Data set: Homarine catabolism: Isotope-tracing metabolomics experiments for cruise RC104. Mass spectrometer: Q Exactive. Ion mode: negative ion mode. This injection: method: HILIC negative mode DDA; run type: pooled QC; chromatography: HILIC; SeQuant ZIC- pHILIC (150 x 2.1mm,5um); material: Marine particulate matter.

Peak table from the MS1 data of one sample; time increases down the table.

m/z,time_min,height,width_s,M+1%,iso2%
257.1156,22.99,1.6e4,12,-,-
170.0463,22.99,1.5e4,31,-,-
106.0330,22.99,1.4e4,16,-,-
190.9742,23.01,4.0e4,52,-,-
61.0167,23.01,3.9e4,21,-,-
283.8799,23.01,2.9e4,28,-,-
154.9801,23.01,2.0e4,35,-,-
294.8769,23.01,1.4e4,13,-,-
152.9826,23.04,9.5e4,302,-,-
208.9406,23.04,4.3e4,133,-,-
212.0184,23.04,2.7e4,25,-,-
134.9719,23.04,2.0e4,78,-,-
156.9385,23.04,2.0e4,63,-,-
244.9032,23.04,1.8e4,13,-,-
192.9718,23.04,1.8e4,8,-,-
227.0572,23.04,1.4e4,13,-,-
166.9565,23.04,1.3e4,12,-,-
166.0250,23.04,1.2e4,8,-,-
224.9182,23.06,2.1e4,29,-,-
211.2804,23.08,3.1e4,23,-,-
198.9555,23.08,2.3e4,31,-,-
207.9526,23.08,2.0e4,48,-,-
212.0255,23.08,1.4e4,10,-,-
215.9933,23.10,2.2e4,60,-,-
192.9628,23.10,2.0e4,50,-,-
172.0701,23.10,1.5e4,12,-,-
196.0720,23.10,1.3e4,8,-,-
157.0106,23.12,2.4e4,10,-,-
93.0001,23.12,1.7e4,51,-,-
192.0884,23.12,1.4e4,13,-,-
135.0301,23.14,6.6e4,28,-,-
66.0166,23.14,1.5e4,9,-,-
272.9242,23.16,4.2e4,87,-,-
212.1324,23.16,2.4e4,9,-,-
119.0432,23.16,1.7e4,43,-,-
242.1044,23.16,1.4e4,15,-,-
146.0966,23.16,1.3e4,9,-,-
150.9584,23.18,5.3e4,71,-,-
303.8763,23.18,2.3e4,33,-,-
99.9245,23.18,2.0e4,52,-,-
145.0398,23.18,1.4e4,9,-,-
212.0550,23.20,8.7e4,14,-,-
164.9385,23.20,8.2e4,111,-,-
61.9980,23.20,2.9e4,17,-,-
211.9172,23.20,2.2e4,15,-,-
147.0190,23.20,2.2e4,23,-,-
291.8688,23.20,1.6e4,16,-,-
224.9271,23.20,1.6e4,7,-,-
160.0507,23.23,1.1e5,37,-,-
133.9840,23.23,6.0e4,41,-,-
212.8730,23.23,3.6e4,72,-,-
143.0703,23.23,2.1e4,18,-,-
241.9071,23.23,1.9e4,21,-,-
61.9921,23.23,1.8e4,9,-,-
90.9646,23.23,1.6e4,13,-,-
197.0674,23.23,1.5e4,8,-,-
138.0379,23.23,1.4e4,15,-,-
188.9537,23.25,7.6e4,158,-,-
94.9630,23.25,6.5e4,102,-,-
96.0271,23.25,2.1e4,12,-,-
136.0393,23.25,1.3e4,11,-,-
75.9933,23.27,1.1e5,123,-,-
149.9617,23.27,4.3e4,53,-,-
206.9518,23.29,8.1e4,73,-,-
134.9601,23.29,4.2e4,65,-,-
338.8959,23.29,2.7e4,22,-,-
133.0145,23.31,1.4e4,14,-,-
143.9146,23.33,2.2e4,24,-,-
220.9161,23.35,2.8e4,22,-,-
143.0815,23.35,1.9e4,10,-,-
116.0341,23.37,7.3e4,9,-,-
138.9133,23.37,3.2e4,25,-,-
198.0779,23.40,5.1e4,51,-,-
152.0820,23.40,2.7e4,16,-,-
92.9661,23.40,2.4e4,82,-,-
211.0733,23.40,2.0e4,8,-,-
192.0602,23.40,1.7e4,10,-,-
116.9273,23.42,6.3e4,44,-,-
214.0727,23.42,4.2e4,9,-,-
229.0728,23.42,2.4e4,9,-,-
171.1382,23.42,2.2e4,23,-,-
93.0183,23.42,2.0e4,32,-,-
176.0822,23.44,4.1e4,36,-,-
123.0664,23.44,2.5e4,19,-,-
132.0385,23.44,2.5e4,16,-,-
201.0413,23.44,2.4e4,11,-,-
169.0246,23.44,2.3e4,18,-,-
140.0536,23.44,2.1e4,15,-,-
186.0666,23.46,2.1e4,38,-,-
234.0629,23.46,2.0e4,9,-,-
134.0453,23.46,1.7e4,24,-,-
141.9654,23.46,1.5e4,5,-,-
241.0841,23.48,3.0e4,23,-,-
248.0788,23.48,2.5e4,10,-,-
243.0998,23.48,2.4e4,17,-,-
119.0432,23.48,1.9e4,10,-,-
190.0809,23.48,1.8e4,7,-,-
143.0451,23.50,7.7e4,11,-,-
61.0167,23.50,4.6e4,23,-,-
106.0155,23.50,3.0e4,13,-,-
240.0887,23.50,2.4e4,15,-,-
199.0731,23.50,2.3e4,12,-,-
61.0364,23.52,3.1e4,31,-,-
212.1318,23.52,3.0e4,38,-,-
75.0188,23.52,2.2e4,11,-,-
274.0947,23.52,1.9e4,14,-,-
139.0332,23.54,2.0e4,9,-,-
147.0383,23.54,1.7e4,7,-,-
141.0196,23.54,1.4e4,7,-,-
83.9929,23.55,2.9e4,28,-,-
117.0290,23.55,2.7e4,21,-,-
156.9075,23.55,2.1e4,11,-,-
119.0477,23.58,3.8e4,33,-,-
211.0621,23.58,3.8e4,23,-,-
211.9172,23.58,3.2e4,9,-,-
218.1043,23.58,3.0e4,23,-,-
234.0994,23.58,3.0e4,28,-,-
112.0585,23.58,2.8e4,16,-,-
124.0267,23.58,2.7e4,18,-,-
146.0237,23.58,1.8e4,18,-,-
106.0158,23.60,5.4e4,11,-,-
158.0463,23.60,4.8e4,50,-,-
230.1044,23.60,3.9e4,19,-,-
294.8770,23.60,3.3e4,12,-,-
148.0619,23.60,3.1e4,30,-,-
122.0542,23.60,2.6e4,6,-,-
242.1046,23.60,2.4e4,20,-,-
142.9621,23.60,2.4e4,22,-,-
183.0517,23.60,2.0e4,13,-,-
346.8772,23.62,3.3e4,7,-,-
107.0602,23.62,2.8e4,24,-,-
158.9555,23.62,2.7e4,23,-,-
247.0835,23.62,2.1e4,10,-,-
137.0475,23.62,1.9e4,9,-,-
63.9994,23.64,3.8e4,18,-,-
129.0447,23.64,3.3e4,9,-,-
255.0999,23.64,2.2e4,8,-,-
108.0079,23.66,2.7e4,25,-,-
256.9110,23.66,2.6e4,7,-,-
239.0784,23.66,2.5e4,11,-,-
179.0649,23.66,2.5e4,15,-,-
116.9584,23.67,2.9e4,16,-,-
260.0789,23.67,2.7e4,18,-,-
262.0946,23.67,2.2e4,15,-,-
257.0792,23.67,2.0e4,7,-,-
220.0723,23.67,1.9e4,16,-,-
256.0839,23.67,1.7e4,8,-,-
61.0169,23.69,7.8e4,8,-,-
153.0489,23.69,4.1e4,10,-,-
117.0292,23.69,3.1e4,7,-,-
235.9043,23.69,2.9e4,5,-,-
246.0632,23.69,2.5e4,5,-,-
215.0094,23.71,5.8e4,252,-,-
211.2806,23.71,3.7e4,22,-,-
215.0933,23.71,3.1e4,24,-,-
255.9009,23.71,2.5e4,9,-,-
280.8980,23.73,2.9e4,9,-,-
166.0535,23.73,2.5e4,9,-,-
186.0778,23.74,8.4e4,76,-,-
186.0666,23.74,3.6e4,10,-,-
228.0696,23.74,3.2e4,14,-,-
106.0159,23.76,6.4e4,11,-,-
300.8942,23.76,3.9e4,6,-,-
185.0826,23.76,3.6e4,17,-,-
231.0884,23.76,3.3e4,14,-,-
126.0549,23.76,2.8e4,28,-,-
92.0493,23.78,5.7e4,65,-,-
114.0548,23.78,4.5e4,36,-,-
211.0832,23.78,4.0e4,13,-,-
210.0515,23.78,3.3e4,31,-,-
161.0347,23.78,3.2e4,33,-,-
258.0996,23.78,3.1e4,24,-,-
68.0241,23.78,2.6e4,8,-,-
386.8624,23.78,2.3e4,8,-,-
241.0840,23.78,2.3e4,6,-,-
117.0446,23.80,6.3e4,50,-,-
61.0017,23.80,3.6e4,7,-,-
97.0112,23.80,3.2e4,18,-,-
128.0535,23.80,2.8e4,9,-,-
184.0067,23.82,4.4e4,21,-,-
201.0413,23.82,4.1e4,9,-,-
149.0823,23.82,3.8e4,33,-,-
137.0710,23.82,3.4e4,18,-,-
124.0222,23.82,3.4e4,23,-,-
124.0586,23.82,3.1e4,28,-,-
123.0318,23.82,2.9e4,11,-,-
234.0629,23.82,2.5e4,15,-,-
156.0558,23.83,4.3e4,30,-,-
450.8412,23.83,3.4e4,5,-,-
108.0442,23.85,5.9e4,32,-,-
219.0519,23.85,5.7e4,18,-,-
174.0300,23.85,5.7e4,25,-,-
151.0697,23.85,4.1e4,36,-,-
155.0354,23.85,4.0e4,19,-,-
169.0512,23.85,3.9e4,24,-,-
176.0651,23.85,3.8e4,37,-,-
108.0078,23.85,3.7e4,5,-,-
131.0433,23.85,3.6e4,31,-,-
104.0341,23.85,3.5e4,14,-,-
548.8166,23.85,3.2e4,7,-,-
